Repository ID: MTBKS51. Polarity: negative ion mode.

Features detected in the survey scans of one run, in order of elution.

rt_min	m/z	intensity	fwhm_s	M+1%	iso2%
10.21	112.986	8.1e0	10	-	-
10.21	130.898	4.1e0	4	-	-
10.21	118.018	5.1e0	3	-	-
10.21	197.872	4.1e0	4	-	-
10.22	208.829	6.1e0	4	-	-
10.22	112.982	6.1e0	5	-	-
10.22	168.839	6.1e0	4	-	-
10.23	207.840	9.1e0	4	-	-
10.23	178.980	6.1e0	5	-	-
10.24	134.895	2.8e1	3	-	-
10.24	187.854	6.1e0	4	-	-
10.25	134.987	1.1e1	4	-	-
10.25	217.865	1.0e1	3	-	-
10.26	145.936	1.2e1	4	-	-
10.26	172.834	9.1e0	6	-	-
10.26	157.863	7.1e0	3	-	-
10.26	855.435	3.0e0	5	-	-
10.27	162.840	2.0e1	32	-	-
10.27	135.900	1.0e1	12	-	-
10.27	263.865	4.1e0	4	-	-
10.28	200.852	7.1e0	4	-	-
10.28	150.907	6.1e0	5	-	-
10.28	205.843	6.1e0	4	-	-
10.28	225.894	4.1e0	3	-	-
10.30	170.835	1.9e1	13	-	-
10.30	118.995	8.1e0	5	-	-
10.30	180.896	4.1e0	5	-	-
10.32	160.846	2.0e1	6	-	-
10.32	173.874	1.4e1	4	-	-
10.32	159.874	9.4e0	7	-	-
10.32	215.867	8.4e0	3	-	-
10.32	113.925	4.1e0	5	-	-
10.35	268.793	2.0e0	4	-	-
10.36	125.876	3.5e1	7	-	-
10.36	339.202	1.2e1	3	-	-
10.36	112.981	6.5e0	4	-	-
10.36	174.825	6.1e0	4	-	-
10.36	177.847	4.1e0	6	-	-
10.36	133.898	2.0e0	4	-	-
10.40	102.950	2.7e1	18	-	-
